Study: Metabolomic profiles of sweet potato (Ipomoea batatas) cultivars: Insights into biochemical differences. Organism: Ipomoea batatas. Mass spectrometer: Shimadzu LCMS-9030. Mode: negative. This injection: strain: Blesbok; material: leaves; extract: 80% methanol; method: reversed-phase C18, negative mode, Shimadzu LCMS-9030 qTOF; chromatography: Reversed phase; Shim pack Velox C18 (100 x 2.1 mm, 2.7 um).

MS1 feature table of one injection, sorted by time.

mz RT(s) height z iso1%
595.8139 444 1.0e3 - -
446.7464 445 2.9e3 - -
556.3861 445 2.5e3 - -
446.6982 445 2.2e3 - -
481.9162 445 1.5e3 - -
556.2310 445 1.2e3 - -
596.2430 445 9.7e2 - -
645.0885 445 9.4e2 - -
446.3742 445 3.1e3 - -
445.9007 445 2.7e3 - -
482.2227 445 1.3e3 - -
558.0297 445 1.0e3 - -
446.1464 445 2.0e3 - -
445.6360 445 1.5e3 - -
482.4403 445 1.4e3 - -
447.3535 445 1.3e3 - -
446.9714 445 1.3e3 - -
556.6608 445 1.2e3 - -
481.6914 445 1.1e3 - -
551.2993 445 9.5e2 - -
446.0716 445 3.4e3 - -
556.8078 445 2.9e3 - -
555.8115 445 2.4e3 - -
481.1538 445 2.2e3 - -
447.6379 445 1.1e3 - -
447.1228 445 9.3e2 - -
447.4977 445 9.3e2 - -
545.2914 446 2.7e3 - -
557.1891 446 2.6e3 - -
557.4475 446 2.3e3 - -
595.4506 446 1.9e3 - -
555.5901 446 1.8e3 - -
557.2224 446 1.5e3 - -
556.5797 446 1.3e3 - -
557.9090 446 1.3e3 - -
482.0114 446 1.1e3 - -
558.4619 446 9.2e2 - -
556.4416 446 3.8e3 - -
556.1936 446 3.7e3 2 57
555.9927 446 2.2e3 2 106
595.1688 446 2.1e3 - -
556.5452 446 2.0e3 - -
556.7770 446 1.8e3 3 114
446.4480 446 1.4e3 - -
558.3901 446 1.3e3 - -
447.5469 446 9.6e2 3 42
555.5642 446 2.3e3 3 115
557.3934 446 1.8e3 - -
556.5253 446 1.7e3 - -
555.9737 446 1.5e3 2 77
482.3554 446 1.3e3 - -
557.4815 446 1.2e3 - -
557.5456 446 1.2e3 - -
557.7793 446 9.2e2 - -
445.9977 446 2.5e3 - -
481.2118 446 1.7e3 - -
555.5382 446 1.1e3 - -
557.1644 447 2.5e3 - -
555.7826 447 2.2e3 3 108
556.9720 447 2.1e3 - -
555.6632 447 2.0e3 - -
555.9553 447 1.7e3 - -
557.8588 447 1.6e3 2 39
556.2473 447 1.6e3 2 110
556.0610 447 1.5e3 - -
447.0357 447 1.4e3 - -
482.1695 447 1.4e3 - -
447.6668 447 1.2e3 - -
558.4247 447 1.1e3 - -
556.0538 447 2.4e3 2 80
555.4968 447 2.4e3 3 68
445.7595 447 2.3e3 - -
555.9215 447 2.1e3 - -
557.0721 447 2.0e3 - -
555.6362 447 2.0e3 - -
481.4718 447 1.3e3 - -
445.1727 447 1.2e3 - -
557.5148 447 1.2e3 - -
445.8081 447 2.6e3 - -
556.0058 447 2.5e3 - -
557.0353 447 2.4e3 3 59
555.8694 447 2.4e3 2 47
556.9441 447 2.2e3 - -
481.7608 447 1.9e3 - -
482.2088 447 1.9e3 - -
557.9710 447 1.4e3 - -
482.0614 447 1.3e3 - -
556.0262 447 1.9e3 - -
557.8112 447 1.2e3 - -
557.7008 447 1.1e3 - -
559.2914 448 2.7e3 - -
556.8882 448 2.6e3 - -
481.7826 448 1.5e3 - -
556.6362 448 1.3e3 - -
555.7314 448 1.2e3 - -
445.1291 448 1.1e3 - -
558.0767 448 1.0e3 - -
556.8369 448 2.5e3 - -
556.0944 448 2.2e3 - -
445.9724 448 2.2e3 - -
